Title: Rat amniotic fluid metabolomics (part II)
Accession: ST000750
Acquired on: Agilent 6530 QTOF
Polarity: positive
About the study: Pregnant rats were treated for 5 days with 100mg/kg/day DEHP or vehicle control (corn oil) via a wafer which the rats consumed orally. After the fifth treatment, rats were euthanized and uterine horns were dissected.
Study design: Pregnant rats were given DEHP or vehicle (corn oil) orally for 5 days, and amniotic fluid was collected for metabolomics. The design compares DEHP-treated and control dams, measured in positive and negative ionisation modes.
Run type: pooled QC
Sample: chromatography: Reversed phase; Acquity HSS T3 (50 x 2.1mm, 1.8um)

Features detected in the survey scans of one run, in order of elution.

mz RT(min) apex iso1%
515.370 22.59 3.1e4 -
623.454 22.59 2.0e4 41
663.462 22.59 1.7e4 40
707.488 22.59 1.4e4 43
517.379 22.59 1.2e4 -
447.310 22.59 9.9e3 -
466.331 22.59 7.9e3 -
321.241 22.59 7.9e3 -
751.514 22.59 7.8e3 -
641.430 22.59 6.8e3 -
447.799 22.59 6.8e3 -
527.850 22.59 6.7e3 48
503.354 22.59 5.8e3 -
598.379 22.59 5.6e3 57
539.376 22.59 4.7e3 -
414.304 22.59 4.5e3 -
752.506 22.59 4.3e3 -
643.423 22.59 4.2e3 -
301.143 22.59 4.1e3 -
535.389 22.60 3.0e4 -
415.242 22.60 2.4e4 23
438.802 22.60 2.2e4 24
205.632 22.60 2.1e4 22
305.261 22.60 1.3e4 -
493.366 22.60 1.2e4 -
633.466 22.60 9.5e3 -
313.272 22.60 8.8e3 -
322.210 22.60 7.5e3 -
662.606 22.60 7.3e3 64
331.281 22.60 7.1e3 -
433.209 22.60 6.5e3 -
629.445 22.60 5.9e3 -
459.319 22.60 5.6e3 -
501.352 22.60 5.5e3 -
281.175 22.60 5.5e3 -
350.759 22.60 5.4e3 -
473.339 22.60 5.3e3 -
429.302 22.60 5.2e3 -
160.617 22.60 4.9e3 -
520.351 22.60 4.8e3 -
453.327 22.60 4.7e3 -
366.236 22.60 4.6e3 -
431.301 22.60 4.6e3 -
95.085 22.60 4.5e3 -
585.394 22.60 4.0e3 -
559.394 22.61 2.4e4 35
379.281 22.61 1.5e4 -
287.236 22.61 1.3e4 -
403.284 22.61 1.2e4 -
463.336 22.61 1.1e4 -
168.983 22.61 1.0e4 -
485.326 22.61 1.0e4 -
286.229 22.61 8.5e3 -
541.495 22.61 8.0e3 -
638.406 22.61 5.1e3 -
703.475 22.62 2.9e4 -
540.499 22.62 2.5e4 -
446.801 22.62 1.9e4 -
455.313 22.62 7.9e3 -
797.025 22.63 7.2e3 82
289.650 22.63 6.1e3 -
422.300 22.63 6.0e3 -
459.808 22.63 5.3e3 -
290.649 22.63 3.1e4 32
311.163 22.63 2.3e4 35
608.324 22.63 2.2e4 -
291.647 22.63 1.4e4 -
312.161 22.63 1.1e4 38
283.660 22.63 7.9e3 28
806.526 22.64 2.0e4 -
814.010 22.64 1.6e4 87
813.016 22.64 4.8e3 85
807.024 22.66 9.2e3 -
522.323 22.67 1.5e4 65
808.029 22.67 1.4e4 87
784.000 22.67 9.3e3 94
807.522 22.67 4.4e3 -
545.840 22.67 4.2e3 -
329.248 22.68 2.5e4 24
627.470 22.68 1.7e4 33
550.628 22.68 7.7e3 46
664.623 22.68 7.2e3 43
619.294 22.68 6.0e3 -
968.632 22.68 5.9e3 -
980.639 22.68 4.6e3 -
638.606 22.68 4.6e3 52
535.852 22.68 3.9e3 -
361.168 22.68 2.5e4 -
866.554 22.68 1.5e4 52
367.194 22.68 1.3e4 -
647.437 22.68 1.3e4 51
287.236 22.68 9.3e3 -
172.101 22.68 7.8e3 -
706.457 22.68 7.3e3 -
537.862 22.68 6.0e3 -
514.844 22.68 5.6e3 -
549.862 22.68 4.6e3 -
541.861 22.68 4.5e3 -
890.555 22.68 4.4e3 -
623.432 22.69 3.1e4 44
357.299 22.69 1.9e4 26
376.272 22.69 8.9e3 -
694.456 22.69 7.7e3 -
502.365 22.69 7.5e3 -
637.950 22.69 7.2e3 87
872.566 22.69 6.7e3 69
335.255 22.69 6.4e3 -
695.451 22.69 6.0e3 -
540.862 22.69 4.4e3 -
719.455 22.69 4.4e3 70
600.296 22.69 4.3e3 -
717.459 22.69 4.2e3 -
503.823 22.69 4.1e3 -
468.795 22.69 4.0e3 -
509.378 22.70 3.1e4 34
842.555 22.70 2.7e4 51
496.354 22.70 2.3e4 -
530.364 22.70 2.1e4 -
676.476 22.70 1.8e4 -
385.275 22.70 1.5e4 -
339.286 22.70 1.3e4 -
363.292 22.70 1.2e4 -
263.236 22.70 1.1e4 -
848.571 22.70 1.0e4 -
693.457 22.70 8.7e3 -
267.267 22.70 8.6e3 -
691.313 22.70 7.6e3 -
283.276 22.70 6.5e3 -
303.221 22.70 6.0e3 -
622.413 22.70 5.9e3 -
349.217 22.70 5.4e3 -
681.489 22.70 5.1e3 -
696.443 22.70 4.8e3 -
606.437 22.70 4.8e3 -
730.463 22.70 4.7e3 57
534.389 22.71 2.7e4 -
531.365 22.71 2.2e4 -
461.343 22.71 1.7e4 -
443.315 22.71 1.7e4 30
304.260 22.71 1.1e4 -
504.340 22.71 1.1e4 -
362.191 22.71 1.0e4 -
338.243 22.71 9.0e3 -
529.348 22.71 7.8e3 -
449.354 22.71 7.5e3 -
520.371 22.71 6.8e3 -
556.853 22.71 6.7e3 -
854.553 22.71 6.6e3 -
431.316 22.71 5.7e3 37
421.331 22.71 5.6e3 -
419.317 22.71 5.0e3 -
569.401 22.71 4.6e3 -
377.170 22.71 4.2e3 -
853.555 22.71 4.1e3 -
495.377 22.71 4.1e3 -
604.417 22.71 4.1e3 -
610.409 22.71 3.9e3 -
507.365 22.72 1.7e4 -
698.440 22.72 1.6e4 -
335.169 22.72 8.5e3 -
603.425 22.72 8.4e3 -
367.280 22.72 8.3e3 -
578.400 22.72 6.6e3 -
473.337 22.72 6.4e3 -
917.633 22.72 6.4e3 61
579.412 22.72 6.1e3 -
341.166 22.72 5.8e3 -
499.348 22.72 5.7e3 -
351.256 22.72 5.5e3 -
645.431 22.72 4.7e3 -
870.551 22.72 4.5e3 -
650.447 22.72 4.5e3 -
330.166 22.72 4.5e3 -
325.212 22.73 2.1e4 -
180.614 22.73 1.7e4 26
360.222 22.73 1.7e4 -
325.265 22.73 1.2e4 -
294.671 22.73 9.5e3 -
321.210 22.73 8.3e3 -
728.449 22.73 8.0e3 -
621.422 22.73 7.9e3 -
479.343 22.73 5.7e3 -
707.489 22.73 4.1e3 -
160.101 22.73 2.8e4 23
477.357 22.73 2.7e4 34
429.302 22.73 1.1e4 33
369.301 22.74 1.6e4 26
483.297 22.74 6.8e3 41
706.470 22.74 5.2e3 -
619.474 22.74 5.1e3 -
651.442 22.74 5.0e3 -
520.383 22.74 4.5e3 -
413.325 22.75 2.6e4 -
445.331 22.75 2.1e4 31
467.328 22.75 2.1e4 31
307.197 22.75 1.8e4 22
765.533 22.75 1.1e4 45
366.198 22.75 8.8e3 -
809.561 22.75 6.8e3 62
853.577 22.75 5.1e3 -
